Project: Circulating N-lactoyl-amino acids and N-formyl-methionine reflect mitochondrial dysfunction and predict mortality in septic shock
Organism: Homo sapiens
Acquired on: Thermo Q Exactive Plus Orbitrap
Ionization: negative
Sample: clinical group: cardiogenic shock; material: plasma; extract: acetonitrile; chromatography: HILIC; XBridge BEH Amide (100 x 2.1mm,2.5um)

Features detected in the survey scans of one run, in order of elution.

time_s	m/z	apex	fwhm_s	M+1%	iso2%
250	209.067	1.3e5	8	-	-
250	222.030	1.0e5	7	-	-
251	89.053	4.8e5	11	-	-
251	152.035	9.7e4	6	-	-
251	132.027	6.9e4	11	-	-
251	260.981	5.7e4	13	-	-
252	278.965	7.7e4	6	-	-
253	218.049	5.1e5	6	-	-
253	119.947	4.3e5	25	-	-
253	221.006	3.9e5	7	-	-
253	129.019	3.5e5	6	-	-
253	255.823	2.7e5	8	-	-
253	257.820	2.0e5	11	-	-
253	146.966	1.8e5	12	-	-
253	127.040	1.7e5	6	-	-
253	112.017	1.4e5	5	-	-
253	290.069	1.2e5	5	-	-
253	287.058	1.2e5	5	-	-
253	171.078	9.0e4	7	-	-
253	280.071	7.2e4	5	-	-
253	97.030	7.1e4	6	-	-
253	259.817	6.1e4	7	-	-
253	202.061	4.9e4	7	-	-
253	123.009	3.4e4	11	-	-
255	208.935	6.8e5	7	-	-
255	116.072	6.7e5	5	-	-
255	133.051	5.2e5	7	-	-
255	190.072	3.7e5	5	-	-
255	159.078	2.8e5	5	-	-
255	210.932	2.7e5	7	-	-
255	186.077	2.4e5	6	-	-
255	115.921	2.1e5	6	-	-
255	173.057	2.1e5	6	-	-
255	99.009	2.1e5	8	-	-
255	266.804	1.8e5	11	-	-
255	330.920	1.8e5	6	-	-
255	195.906	1.6e5	6	-	-
255	425.089	1.5e5	6	-	-
255	447.071	1.4e5	5	-	-
255	200.062	1.3e5	9	-	-
255	98.949	1.3e5	21	-	-
255	167.932	1.3e5	20	-	-
255	174.017	1.2e5	5	-	-
255	121.944	1.1e5	27	-	-
255	179.108	1.1e5	6	-	-
255	312.909	1.1e5	5	-	-
255	326.760	8.4e4	8	-	-
255	328.757	8.3e4	8	-	-
255	272.795	7.3e4	9	-	-
255	209.934	7.3e4	6	-	-
255	253.020	6.8e4	10	-	-
255	275.037	6.7e4	6	-	-
255	177.016	6.2e4	5	-	-
255	173.082	6.0e4	8	-	-
255	252.979	5.3e4	5	-	-
255	314.907	5.2e4	13	-	-
255	252.089	5.1e4	6	-	-
255	114.934	4.3e4	24	-	-
255	74.033	4.1e4	8	-	-
255	398.105	3.9e4	8	-	-
255	163.897	3.9e4	7	-	-
255	324.763	3.5e4	7	-	-
255	173.004	3.4e4	16	-	-
256	185.022	4.5e5	8	-	-
256	212.091	4.4e5	7	-	-
256	268.801	3.6e5	11	-	-
256	158.082	3.6e5	7	-	-
256	131.084	3.0e5	7	-	-
256	323.140	2.0e5	6	-	-
256	389.112	1.7e5	7	-	-
256	187.019	1.7e5	10	-	-
256	151.061	1.5e5	6	-	-
256	187.038	1.4e5	6	-	-
256	317.040	1.3e5	6	-	-
256	250.982	1.2e5	7	-	-
256	284.775	1.1e5	8	-	-
256	505.030	1.0e5	5	-	-
256	229.049	1.0e5	7	-	-
256	170.080	1.0e5	7	-	-
256	315.003	9.9e4	6	-	-
256	313.005	9.7e4	6	-	-
256	228.065	7.8e4	6	-	-
256	102.064	6.6e4	50	-	-
256	106.041	6.3e4	51	-	-
256	236.953	6.1e4	21	-	-
256	200.987	5.8e4	8	-	-
256	507.026	5.7e4	8	-	-
256	259.083	5.4e4	5	-	-
256	316.891	5.3e4	8	-	-
256	300.068	5.2e4	8	-	-
256	125.036	4.3e4	25	-	-
257	91.051	4.3e5	6	-	-
257	541.266	4.1e5	6	35	-
257	233.078	3.5e5	7	-	-
257	143.046	2.5e5	6	-	-
257	296.074	1.5e5	6	-	-
257	217.977	1.5e5	6	-	-
257	103.015	1.3e5	5	-	-
257	145.014	9.3e4	11	-	-
257	188.093	5.5e4	6	-	-
257	227.202	4.9e4	33	-	-
257	110.036	4.9e4	50	-	-
257	119.045	4.8e4	24	-	-
258	306.058	2.5e5	6	-	-
258	124.002	1.9e5	48	-	-
258	327.024	1.8e5	6	-	-
258	172.958	1.0e5	8	-	-
258	279.039	9.3e4	5	-	-
258	220.063	9.1e4	10	-	-
258	322.989	9.0e4	6	-	-
258	244.060	8.4e4	6	-	-
258	324.987	8.3e4	6	-	-
258	358.980	7.5e4	6	-	-
258	294.113	5.6e4	7	-	-
258	201.054	5.2e4	18	-	-
258	183.041	4.7e4	6	-	-
258	115.051	3.6e4	6	-	-
259	153.031	5.2e5	7	9	-
259	301.021	4.5e5	7	-	-
259	303.018	1.3e5	7	-	-
259	118.918	1.3e5	12	-	-
259	356.892	1.1e5	11	-	-
259	487.132	1.1e5	5	-	-
259	265.044	7.8e4	6	-	-
259	329.021	5.5e4	6	-	-
259	328.040	5.0e4	7	-	-
259	360.999	4.1e4	5	-	-
259	342.988	3.9e4	7	-	-
261	427.086	2.1e5	7	-	-
261	384.080	9.6e4	5	-	-
261	449.068	8.2e4	9	-	-
261	261.125	4.7e4	5	-	-
261	325.066	4.7e4	5	-	-
261	204.998	4.5e4	10	-	-
261	157.062	3.3e4	16	-	-
262	140.010	6.6e5	10	-	-
262	240.975	6.1e5	10	6	32
262	139.026	3.4e5	9	-	-
262	389.022	2.9e5	7	10	-
262	97.005	2.2e5	9	-	-
262	96.021	2.1e5	11	-	-
262	254.080	2.0e5	6	-	-
262	367.040	1.3e5	6	-	-
262	446.980	1.2e5	7	-	-
262	504.939	7.2e4	6	-	-
262	122.000	5.3e4	11	-	-
262	312.109	4.5e4	5	-	-
262	506.936	3.7e4	6	-	-
262	448.977	3.6e4	5	-	-
262	265.019	3.4e4	6	-	-
262	404.995	3.3e4	5	-	-
263	146.046	6.8e5	6	5	-
263	184.013	2.2e5	10	-	-
263	298.933	2.1e5	11	-	-
263	300.952	1.5e5	9	-	-
263	300.931	1.4e5	10	-	-
263	267.994	8.6e4	9	-	-
263	244.083	7.6e4	5	-	-
263	613.360	7.4e4	6	-	-
263	256.077	5.8e4	7	-	-
263	527.214	4.9e4	9	-	-
263	282.942	4.6e4	6	-	-
263	158.939	4.2e4	17	-	-
263	322.978	4.2e4	9	-	-
263	197.969	3.4e4	7	-	-
264	303.073	3.6e5	5	-	-
264	103.004	2.5e5	31	-	-
264	216.088	1.9e5	6	-	-
264	130.138	1.6e5	11	-	-
264	358.889	1.0e5	10	-	-
264	244.094	8.6e4	7	-	-
264	261.029	8.5e4	5	-	-
264	200.104	6.8e4	11	-	-
264	289.070	5.8e4	5	-	-
264	415.198	5.7e4	7	-	-
264	225.113	5.3e4	16	-	-
264	416.848	4.7e4	10	-	-
264	280.071	4.4e4	5	-	-
264	372.866	4.3e4	6	-	-
264	360.886	4.2e4	9	-	-
264	191.050	4.0e4	5	-	-
264	316.904	3.6e4	6	-	-
264	197.057	3.3e4	5	-	-
264	119.031	3.3e4	7	-	-
266	162.839	7.6e5	5	-	-
266	158.082	3.0e5	7	-	-
266	219.078	1.8e5	9	-	-
266	153.869	1.2e5	6	-	-
266	138.023	9.8e4	6	-	-
266	156.067	7.9e4	7	-	-
266	141.022	4.1e4	19	-	-
266	121.039	4.0e4	11	-	-
266	177.845	4.0e4	13	-	-
267	160.842	7.1e5	5	-	-
267	212.091	4.2e5	7	7	-
267	243.018	3.1e5	7	-	-
267	257.820	2.4e5	5	-	-
267	131.084	2.4e5	7	-	-
267	255.823	2.3e5	5	-	-
267	174.077	2.1e5	6	-	-
267	233.026	1.8e5	6	-	-
267	188.046	1.6e5	6	-	-
267	170.080	1.4e5	7	-	-
267	172.062	1.3e5	6	-	-
267	268.801	1.2e5	7	-	-
267	195.064	9.1e4	5	-	-
267	143.916	8.2e4	7	-	-
267	235.023	8.2e4	5	-	-
267	199.171	6.8e4	54	-	-
267	330.919	6.3e4	5	-	-
267	309.086	4.6e4	5	-	-
267	209.934	4.0e4	6	-	-
267	114.031	3.6e4	11	-	-
267	252.979	3.5e4	10	-	-
267	274.880	3.5e4	9	-	-
268	146.082	8.7e4	6	-	-
268	200.043	7.5e4	13	-	-
268	336.061	5.8e4	6	-	-
268	292.846	4.1e4	22	-	-
268	157.026	4.1e4	5	-	-
268	180.029	4.0e4	5	-	-
268	220.029	3.8e4	5	-	-
269	152.996	1.8e5	5	-	-
269	218.020	1.5e5	5	-	-
269	74.962	1.1e5	31	-	-
269	179.021	4.8e4	9	-	-
269	315.073	4.2e4	5	-	-
269	272.883	4.2e4	13	-	-
270	191.009	1.8e5	5	-	-
270	118.970	1.4e5	18	-	-
270	300.009	1.1e5	9	-	-
270	250.987	8.7e4	6	-	-
270	231.069	7.9e4	5	-	-
270	234.078	7.0e4	5	-	-
270	339.964	6.0e4	6	-	-
270	156.965	5.9e4	21	-	-
270	255.035	5.9e4	8	-	-
270	222.937	4.9e4	21	-	-
272	293.105	5.0e5	5	-	-
272	260.024	4.5e5	9	-	-
272	164.836	3.4e5	7	-	-
272	283.079	2.9e5	7	-	-
272	282.006	1.9e5	9	-	-
272	292.109	1.3e5	5	-	-
272	311.116	1.2e5	6	-	-
272	302.007	1.1e5	9	-	-
272	211.083	1.1e5	7	-	-
272	137.036	9.7e4	9	-	-
272	252.089	9.1e4	7	-	-
272	304.044	7.2e4	9	-	-
272	249.079	7.1e4	9	-	-
272	237.025	5.9e4	7	-	-
272	155.033	4.8e4	6	-	-
272	264.086	4.7e4	5	-	-
272	321.100	4.0e4	14	-	-
272	215.129	3.5e4	6	-	-
273	74.025	7.1e5	7	-	-
273	130.051	6.0e5	7	6	-
273	142.051	4.6e5	9	7	-
273	173.994	1.8e5	6	-	-
273	199.059	1.7e5	12	-	-
273	285.062	1.5e5	9	-	-
273	215.104	1.4e5	11	-	-
273	300.112	1.3e5	6	-	-
273	157.037	6.9e4	13	-	-
273	175.991	5.0e4	5	-	-
273	233.057	4.5e4	12	-	-
273	198.038	4.4e4	5	-	-
274	77.022	6.7e5	6	-	-
274	279.090	4.6e5	5	-	-
274	206.003	3.3e5	6	-	-
274	230.047	1.7e5	7	-	-
274	100.041	1.3e5	9	-	-
274	176.994	1.3e5	6	-	-
274	188.036	1.2e5	9	-	-
274	217.053	1.1e5	7	-	-
274	278.093	1.1e5	5	-	-
274	208.000	1.1e5	6	-	-
274	120.997	1.0e5	7	-	-
274	233.021	9.5e4	5	-	-
274	201.989	9.5e4	5	-	-
274	194.046	9.4e4	11	-	-
274	365.120	8.1e4	5	-	-
274	223.020	7.6e4	18	-	-
274	319.077	7.3e4	6	-	-
274	176.057	6.4e4	6	-	-
274	220.083	6.2e4	15	-	-
274	173.026	5.3e4	6	-	-
274	304.085	5.1e4	5	-	-
274	322.009	4.6e4	6	-	-
274	219.066	4.0e4	5	-	-
274	261.079	3.9e4	6	-	-
274	216.056	3.5e4	5	-	-
275	102.020	4.9e5	10	-	-
275	116.973	3.9e5	22	-	-
275	222.099	2.2e5	7	-	-
275	82.030	1.7e5	10	-	-
275	159.030	1.7e5	6	-	-
275	311.062	1.4e5	5	-	-
275	173.057	1.4e5	11	-	-
275	208.966	1.3e5	5	-	-
275	340.125	1.2e5	5	-	-
275	122.025	8.7e4	7	-	-
275	247.063	7.8e4	5	-	-
275	306.088	6.4e4	7	-	-
275	220.063	5.6e4	7	-	-
275	280.979	4.3e4	15	-	-
275	198.090	4.2e4	7	-	-
275	198.976	4.0e4	17	-	-
275	322.040	3.6e4	5	-	-
277	147.030	2.3e5	7	-	-
277	307.085	1.9e5	10	-	-
277	299.099	1.3e5	6	-	-
277	171.041	1.2e5	10	-	-
277	372.097	1.1e5	5	-	-
277	259.013	9.1e4	6	-	-
277	324.094	8.5e4	8	-	-
277	255.088	7.0e4	5	-	-
277	371.149	6.9e4	5	-	-
277	302.661	4.9e4	7	-	-
277	305.023	3.6e4	11	-	-
277	204.971	3.2e4	12	-	-
278	157.026	5.3e5	6	-	-
278	113.036	2.9e5	7	-	-
278	369.134	2.5e5	8	13	-
278	331.071	2.5e5	6	-	-
278	147.066	2.2e5	6	-	-
278	132.997	2.1e5	7	-	-
278	181.010	1.6e5	18	-	-
278	100.986	9.6e4	15	-	-
278	211.002	8.4e4	5	-	-
278	339.111	8.1e4	12	-	-
278	301.653	5.7e4	6	-	-
278	365.136	5.7e4	8	-	-
278	296.099	5.3e4	7	-	-
278	152.007	4.7e4	6	-	-
278	313.114	4.0e4	10	-	-
278	263.013	3.3e4	11	-	-
279	163.061	7.7e5	7	7	-
279	99.007	3.7e5	16	-	-
279	326.125	2.2e5	7	20	-
279	102.056	1.9e5	7	-	-
279	152.049	1.8e5	6	-	-
279	119.017	1.4e5	60	-	-
279	94.981	1.4e5	47	-	-
279	141.067	1.1e5	5	-	-
279	332.145	8.5e4	7	-	-
279	246.982	7.3e4	13	-	-
279	178.072	7.3e4	5	-	-
279	76.959	5.2e4	29	-	-
279	145.062	4.8e4	7	-	-
279	202.109	4.1e4	6	-	-
279	132.030	3.7e4	11	-	-
279	182.989	3.4e4	6	-	-
279	164.978	3.3e4	8	-	-
279	118.952	3.2e4	13	-	-
280	283.030	3.0e5	6	-	-
280	334.126	2.4e5	4	-	-
280	148.041	1.1e5	31	-	-
280	198.114	7.4e4	5	-	-
280	282.034	7.4e4	5	-	-
280	173.082	4.5e4	12	-	-
280	325.077	4.3e4	11	-	-
280	159.078	4.2e4	5	-	-
280	210.078	4.1e4	5	-	-
280	190.072	4.0e4	26	-	-
280	213.078	3.5e4	25	-	-
281	339.056	2.9e5	15	9	-
281	175.061	1.9e5	13	-	-
281	266.015	1.1e5	8	-	-
281	286.017	1.0e5	6	-	-
281	122.025	9.5e4	10	-	-
281	338.060	7.7e4	15	-	-
281	213.114	7.3e4	7	-	-
281	346.038	7.3e4	6	-	-
281	321.994	5.3e4	8	-	-
281	225.088	4.4e4	10	-	-
281	141.011	3.8e4	30	-	-
283	204.014	4.9e5	8	5	-
283	140.030	3.1e5	5	-	-
283	264.035	2.7e5	14	-	-
283	504.133	1.6e5	6	-	-
283	245.034	1.1e5	5	-	-
283	469.057	8.2e4	11	-	-
283	490.209	4.9e4	6	-	-
283	84.029	4.8e4	48	-	-
283	261.973	4.5e4	11	-	-
284	142.087	1.6e5	6	-	-
284	226.058	8.4e4	8	-	-
284	189.077	8.1e4	7	-	-
284	283.079	6.2e4	11	-	-
284	409.035	4.3e4	7	-	-
284	244.007	3.2e4	7	-	-
285	592.075	7.2e5	8	18	-
285	311.666	7.1e5	5	32	-
285	673.193	3.0e5	7	23	-
285	182.115	2.4e5	15	-	-
285	403.027	2.0e5	9	-	-
285	624.339	1.5e5	7	37	-
285	608.049	1.1e5	8	-	-
